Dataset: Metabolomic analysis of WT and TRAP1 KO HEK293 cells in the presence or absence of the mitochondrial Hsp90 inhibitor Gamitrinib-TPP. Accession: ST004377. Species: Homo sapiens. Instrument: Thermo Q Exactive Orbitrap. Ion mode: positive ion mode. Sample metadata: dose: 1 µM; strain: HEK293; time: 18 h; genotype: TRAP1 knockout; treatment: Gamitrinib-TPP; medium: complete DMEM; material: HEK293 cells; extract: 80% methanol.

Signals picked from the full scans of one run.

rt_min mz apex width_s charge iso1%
9.12 147.169 5.3e4 84 - -
9.12 252.033 4.2e4 15 - -
9.12 218.034 4.1e4 43 - -
9.12 200.068 2.6e4 11 - -
9.12 263.031 2.2e4 18 - -
9.12 391.986 2.0e4 9 - -
9.12 287.055 2.0e4 15 - -
9.12 205.082 1.9e4 9 - -
9.12 84.057 1.9e4 53 - -
9.12 350.013 1.8e4 14 - -
9.12 244.079 1.8e4 5 - -
9.12 406.985 1.8e4 11 - -
9.12 164.067 1.7e4 24 - -
9.12 249.046 1.6e4 5 - -
9.12 238.012 1.5e4 9 - -
9.12 167.101 1.5e4 17 - -
9.14 163.110 1.4e5 14 - -
9.14 248.027 1.1e5 19 - -
9.14 232.017 5.3e4 17 - -
9.14 185.021 5.1e4 172 - -
9.14 184.045 4.8e4 63 - -
9.14 361.059 4.1e4 13 - -
9.14 240.065 3.3e4 36 - -
9.14 389.063 3.3e4 8 - -
9.14 249.983 3.2e4 14 - -
9.14 384.114 2.5e4 14 - -
9.14 131.118 1.9e4 76 - -
9.14 200.997 1.9e4 15 - -
9.14 598.136 1.8e4 6 - -
9.14 366.070 1.8e4 9 - -
9.14 288.030 1.7e4 14 - -
9.14 143.118 1.7e4 51 - -
9.14 355.042 1.5e4 8 - -
9.17 147.044 2.0e5 15 - -
9.17 395.080 9.8e4 10 - -
9.17 182.074 9.0e4 15 - -
9.17 203.053 9.0e4 16 - -
9.17 207.998 8.9e4 15 - -
9.17 327.080 7.0e4 18 1 29
9.17 267.071 6.0e4 13 - -
9.17 198.209 5.8e4 28 2 28
9.17 311.022 5.7e4 17 - -
9.17 129.139 5.2e4 76 - -
9.17 155.118 4.9e4 38 - -
9.17 321.076 4.9e4 15 - -
9.17 332.009 4.5e4 20 - -
9.17 199.180 3.8e4 20 - -
9.17 482.094 3.6e4 11 - -
9.17 227.064 3.5e4 11 - -
9.17 302.121 3.5e4 14 - -
9.17 164.070 3.4e4 19 - -
9.17 367.081 3.4e4 11 - -
9.17 466.037 2.9e4 18 - -
9.17 324.022 2.7e4 20 - -
9.17 185.059 2.7e4 41 - -
9.17 310.176 2.5e4 10 - -
9.17 373.085 2.5e4 10 - -
9.17 133.086 2.0e4 88 - -
9.17 513.083 2.0e4 13 - -
9.17 188.070 1.9e4 13 - -
9.17 466.117 1.7e4 13 - -
9.17 264.072 1.7e4 16 - -
9.17 186.185 1.6e4 75 - -
9.19 123.044 2.2e5 16 1 11
9.19 162.118 2.0e5 18 - -
9.19 242.019 1.3e5 19 - -
9.19 200.023 1.3e5 121 - -
9.19 429.101 1.2e5 13 - -
9.19 223.108 1.1e5 11 - -
9.19 305.098 8.2e4 16 - -
9.19 250.051 7.7e4 13 - -
9.19 280.049 5.9e4 18 - -
9.19 343.058 5.9e4 19 - -
9.19 79.990 5.5e4 20 - -
9.19 258.108 5.2e4 10 - -
9.19 119.049 4.9e4 15 - -
9.19 146.124 3.7e4 17 - -
9.19 280.090 2.8e4 10 - -
9.19 173.128 2.4e4 40 - -
9.19 603.146 2.0e4 10 - -
9.19 237.979 1.9e4 44 - -
9.19 234.097 1.8e4 13 - -
9.19 168.052 1.7e4 22 - -
9.19 181.015 1.4e4 10 - -
9.21 423.084 3.7e4 13 - -
9.21 162.125 3.4e4 14 - -
9.21 264.001 3.3e4 19 - -
9.21 261.144 2.5e4 23 - -
9.21 211.144 2.5e4 10 - -
9.21 505.086 2.5e4 13 - -
9.21 632.156 2.5e4 9 - -
9.21 126.066 2.5e4 76 - -
9.21 400.091 2.3e4 14 - -
9.21 626.139 2.2e4 9 - -
9.21 107.049 2.1e4 13 - -
9.21 489.109 2.0e4 13 - -
9.21 164.143 1.9e4 71 - -
9.21 414.012 1.8e4 18 - -
9.21 445.145 1.8e4 11 - -
9.21 75.100 1.6e4 13 - -
9.21 230.231 1.6e4 14 - -
9.21 369.059 1.4e4 14 - -
9.23 302.031 5.7e4 20 - -
9.23 286.053 4.1e4 19 - -
9.23 168.099 3.9e4 10 - -
9.23 227.069 3.4e4 39 - -
9.23 394.010 2.6e4 18 - -
9.23 159.168 2.4e4 49 - -
9.23 162.097 2.2e4 13 - -
9.23 154.086 2.0e4 157 - -
9.23 401.102 2.0e4 11 - -
9.23 384.089 1.8e4 12 - -
9.23 133.982 1.7e4 62 - -
9.23 610.184 1.6e4 35 - -
9.25 384.034 4.4e4 20 - -
9.25 147.115 2.5e4 10 - -
9.25 430.104 2.4e4 18 - -
9.25 450.060 2.1e4 18 - -
9.25 346.003 2.0e4 13 - -
9.25 302.081 1.9e4 8 - -
9.25 231.143 1.9e4 78 - -
9.25 118.065 1.9e4 19 - -
9.25 148.047 1.8e4 13 - -
9.25 511.105 1.7e4 8 - -
9.25 392.030 1.7e4 14 - -
9.25 249.030 1.6e4 14 - -
9.25 306.100 1.5e4 13 - -
9.25 451.082 1.5e4 10 - -
9.27 308.048 1.6e5 20 - -
9.27 173.092 1.1e5 13 - -
9.27 146.081 6.6e4 36 - -
9.27 368.057 6.2e4 20 - -
9.27 183.078 6.0e4 20 - -
9.27 284.003 5.3e4 19 - -
9.27 228.098 4.8e4 12 - -
9.27 146.113 3.7e4 13 - -
9.27 137.060 2.5e4 18 - -
9.27 98.975 2.4e4 49 - -
9.27 148.039 2.3e4 19 - -
9.27 286.001 2.2e4 11 - -
9.27 182.068 2.1e4 13 - -
9.27 445.075 1.7e4 8 - -
9.27 150.128 1.7e4 47 - -
9.29 406.071 3.0e4 12 - -
9.29 134.060 2.1e4 28 - -
9.29 330.029 2.1e4 35 - -
9.29 324.013 1.8e4 20 - -
9.29 193.144 1.6e4 80 - -
9.31 316.080 1.9e4 47 - -
9.31 278.955 1.8e4 30 - -
9.31 224.997 1.6e4 11 - -
9.31 218.989 1.5e4 13 - -
9.34 247.004 1.3e5 56 1 14
9.34 203.015 9.3e4 17 - -
9.34 426.987 1.4e4 30 - -
9.36 157.061 1.7e5 13 - -
9.36 156.102 6.8e4 20 - -
9.36 78.956 3.7e4 70 - -
9.36 134.081 3.2e4 18 - -
9.36 286.996 1.8e4 51 - -
9.36 177.087 1.6e4 15 - -
9.38 173.078 1.9e4 43 - -
9.40 286.943 2.2e4 57 - -
9.42 150.058 6.2e4 5 - -
9.42 344.984 4.0e4 56 - -
9.42 238.012 3.3e4 19 - -
9.42 232.118 2.4e4 16 - -
9.45 194.048 8.8e4 19 - -
9.45 265.077 3.0e4 20 - -
9.45 343.234 2.8e4 15 - -
9.45 244.129 2.3e4 12 - -
9.47 309.041 1.9e4 20 - -
9.49 210.957 5.0e4 47 - -
9.49 244.932 4.0e4 39 - -
9.49 247.079 1.7e4 16 - -
9.51 226.988 4.7e4 41 - -
9.51 277.089 2.8e4 16 - -
9.51 309.052 2.5e4 35 - -
9.51 146.926 2.3e4 48 - -
9.51 148.035 1.8e4 19 - -
9.53 168.946 1.3e5 38 - -
9.53 331.024 4.6e4 16 - -
9.53 287.059 4.1e4 16 - -
9.53 281.054 2.7e4 19 - -
9.53 400.887 2.4e4 42 - -
9.53 303.036 2.4e4 17 - -
9.53 250.892 1.9e4 34 - -
9.53 378.133 1.9e4 12 - -
9.53 311.032 1.8e4 13 - -
9.53 268.998 1.6e4 37 - -
9.53 443.898 1.5e4 19 - -
9.56 321.914 4.4e4 38 - -
9.56 147.076 3.6e4 38 - -
9.56 104.103 2.0e4 13 - -
9.56 363.057 1.6e4 15 - -
9.56 248.124 1.5e4 13 - -
9.58 127.050 1.8e5 12 1 6
9.58 175.108 1.5e5 16 1 8
9.58 197.090 5.0e4 18 - -
9.58 323.909 3.6e4 32 - -
9.58 203.103 3.0e4 13 - -
9.58 296.918 2.7e4 37 - -
9.58 219.072 2.1e4 15 - -
9.58 229.962 1.8e4 39 - -
9.58 292.959 1.6e4 32 - -
9.58 213.931 1.5e4 32 - -
9.58 244.191 1.5e4 71 - -
9.60 234.918 4.7e4 41 - -
9.60 278.903 4.1e4 34 - -
9.60 444.894 2.3e4 25 - -
9.60 404.913 2.1e4 26 - -
9.60 147.959 2.0e4 39 - -
9.60 238.074 1.8e4 11 - -
9.62 322.910 1.7e5 33 - -
9.62 184.920 4.0e4 37 - -
9.62 338.884 3.5e4 34 - -
9.62 304.899 3.1e4 34 - -
9.62 147.118 2.2e4 22 - -
9.62 226.930 1.7e4 32 - -
9.62 206.072 1.6e4 21 - -
9.62 327.008 1.6e4 84 - -
9.65 189.970 3.3e4 41 - -
9.65 160.901 3.0e4 56 - -
9.65 344.892 2.0e4 32 - -
9.65 324.906 1.9e4 41 - -
9.65 274.910 1.6e4 26 - -
9.65 105.104 1.4e4 20 - -
9.67 148.114 6.7e4 25 - -
9.67 250.949 3.1e4 42 - -
9.67 380.868 2.2e4 43 - -
9.69 117.066 2.7e4 65 - -
9.75 284.134 4.6e4 20 - -
9.75 104.111 2.8e4 22 - -
9.75 177.087 2.7e4 14 - -
9.75 162.951 2.4e4 29 - -
9.75 243.095 2.1e4 21 - -
9.75 186.112 1.8e4 71 - -
9.75 219.098 1.5e4 7 - -
9.78 385.129 1.7e5 13 1 14
9.78 105.074 6.2e4 18 - -
9.78 218.114 2.9e4 21 - -
9.78 407.111 2.7e4 17 - -
9.78 183.043 2.1e4 12 - -
9.78 306.116 2.1e4 10 - -
9.78 457.112 1.9e4 14 - -
9.78 273.108 1.8e4 13 - -
9.78 123.941 1.5e4 43 - -
9.78 159.076 1.5e4 19 - -
9.78 429.093 1.5e4 10 - -
9.78 206.102 1.5e4 9 - -
9.80 233.107 5.9e4 16 1 24
9.80 371.113 2.9e4 13 - -
9.80 266.172 2.3e4 21 - -
9.80 169.058 1.9e4 15 - -
9.80 394.301 1.8e4 19 - -
9.80 231.124 1.5e4 48 - -
9.82 301.021 5.0e4 28 - -
9.82 202.943 2.3e4 44 - -
9.82 112.087 1.6e4 46 - -
9.84 210.017 1.1e5 13 - -
9.84 285.043 8.3e4 27 1 14
9.84 202.069 6.5e4 23 - -
9.84 161.092 2.7e4 21 - -
9.86 148.097 8.7e4 34 - -
9.86 113.035 2.1e4 16 - -
9.86 230.122 1.7e4 14 - -
9.86 230.113 1.7e4 9 - -
9.88 247.140 1.1e5 14 1 10
9.88 204.009 8.8e4 10 - -
9.88 290.160 8.4e4 13 - -
9.88 190.107 5.8e4 20 - -
9.88 149.027 5.0e4 13 - -
9.88 174.087 2.8e4 16 - -
9.91 279.039 1.2e5 26 - -
9.91 263.073 5.4e4 18 - -
9.91 236.073 4.2e4 16 - -
9.91 261.121 3.6e4 16 - -
9.91 339.060 2.3e4 23 - -
9.91 506.988 1.8e4 11 - -
9.93 229.118 1.5e5 17 - -
9.93 193.095 9.2e4 15 - -
9.93 147.022 4.3e4 11 - -
9.93 162.076 3.4e4 28 - -
9.93 401.214 3.3e4 10 - -
9.93 384.083 2.6e4 9 - -
9.93 216.066 2.6e4 15 - -
9.93 209.069 2.5e4 14 - -
9.93 96.922 2.4e4 34 - -
9.93 261.144 2.2e4 19 - -
9.93 323.001 2.1e4 20 - -
9.93 236.149 2.0e4 14 - -
9.93 250.178 2.0e4 29 - -
9.93 147.113 1.8e4 21 - -
9.93 187.058 1.7e4 21 - -
9.93 189.123 1.7e4 14 - -
9.93 118.123 1.6e4 51 - -
9.93 323.040 1.6e4 18 - -
9.95 146.092 8.5e4 55 - -
9.95 224.059 7.4e4 11 - -
9.95 393.297 7.1e4 27 - -
9.95 177.069 3.2e4 7 - -
9.95 405.199 3.0e4 22 - -
9.95 225.034 2.5e4 19 - -
9.95 121.974 2.3e4 21 - -
9.95 89.107 2.3e4 81 - -
9.95 165.925 2.2e4 27 - -
9.95 328.012 2.1e4 20 - -
9.95 365.105 1.8e4 20 - -
9.95 239.089 1.8e4 8 - -
9.95 225.022 1.8e4 18 - -
9.95 220.557 1.8e4 11 - -
9.97 263.061 2.2e5 29 1 12
9.97 80.948 9.6e4 41 - -
9.97 198.089 6.1e4 10 - -
9.97 114.055 4.3e4 11 - -
9.97 152.071 3.8e4 57 - -
9.97 306.030 2.9e4 14 - -
9.97 251.031 2.3e4 22 - -
9.97 385.003 2.2e4 10 - -
9.97 423.999 2.1e4 14 - -
9.97 351.069 2.0e4 6 - -
9.97 228.232 2.0e4 74 - -
9.97 304.088 1.9e4 24 - -
9.97 103.131 1.8e4 78 - -
9.97 292.035 1.7e4 19 - -
9.97 216.161 1.5e4 76 - -
9.99 320.065 1.4e5 25 1 10
9.99 307.026 1.2e5 19 - -
9.99 180.087 8.5e4 26 - -
9.99 175.119 7.2e4 18 - -
9.99 252.144 7.1e4 29 - -
9.99 424.996 5.3e4 23 - -
9.99 459.102 4.5e4 14 - -
9.99 110.060 3.3e4 173 - -
9.99 111.092 2.6e4 84 - -
9.99 258.002 2.5e4 5 - -
9.99 452.880 2.3e4 19 - -
9.99 308.091 2.2e4 26 - -
9.99 364.985 2.0e4 13 - -
9.99 125.082 1.8e4 54 - -
10.01 383.116 1.8e5 19 1 11
10.01 219.026 1.1e5 20 - -
10.01 233.063 9.3e4 10 - -
10.01 142.948 8.3e4 50 - -
10.01 413.083 6.0e4 10 - -
10.01 509.072 4.7e4 12 - -
10.01 139.018 3.4e4 6 - -
10.01 520.984 3.2e4 23 - -
10.01 517.058 2.4e4 14 - -
10.01 280.042 2.2e4 17 - -
10.03 133.069 1.4e5 19 - -
10.03 176.030 1.1e5 12 - -
10.03 406.985 6.0e4 21 - -
10.03 164.930 5.7e4 39 - -
10.03 275.135 4.3e4 12 - -
10.03 495.075 3.9e4 13 - -
10.03 183.975 3.8e4 9 - -
10.03 259.190 3.2e4 4 - -
10.03 198.168 3.2e4 7 - -
10.03 290.076 3.0e4 16 - -
10.05 72.055 1.2e5 6 - -
10.05 216.033 1.1e5 10 - -
10.07 192.014 1.0e5 18 - -
10.07 258.044 7.4e4 7 - -
10.07 188.176 2.7e4 57 - -
10.07 410.108 1.9e4 7 - -
10.09 140.068 1.0e5 11 - -
10.09 282.005 5.0e4 7 - -
10.09 115.050 2.8e4 14 - -
10.11 344.133 1.7e5 14 1 18
10.11 329.092 1.1e5 13 - -
10.11 227.060 2.3e4 13 - -
10.13 438.179 1.3e5 11 - -
10.13 210.054 9.5e4 17 - -
10.13 145.097 7.2e4 16 - -
10.13 115.050 5.2e4 15 - -
10.13 544.153 3.3e4 8 - -
10.15 87.079 2.1e5 10 - -
10.15 190.130 1.7e5 12 - -
10.15 496.215 8.5e4 8 - -
10.15 366.116 8.1e4 24 - -
10.15 343.086 7.5e4 6 - -
10.15 525.284 6.3e4 5 - -
10.15 124.039 5.6e4 17 - -
10.15 212.017 5.5e4 14 - -
10.15 247.129 5.3e4 12 - -
10.15 675.221 2.9e4 10 - -
10.17 152.022 1.7e5 17 - -
10.17 542.231 1.4e5 7 - -
10.17 126.055 9.0e4 40 - -
10.17 239.036 2.9e4 8 - -
10.19 365.146 1.3e5 11 - -
10.19 317.080 1.0e5 11 - -
10.19 221.018 8.1e4 11 - -
10.19 110.071 7.5e4 6 - -
10.19 127.087 6.3e4 30 - -
10.21 389.179 1.8e5 12 - -
10.21 426.168 1.4e5 10 - -
10.21 547.267 1.4e5 7 - -
10.21 522.171 1.2e5 8 - -
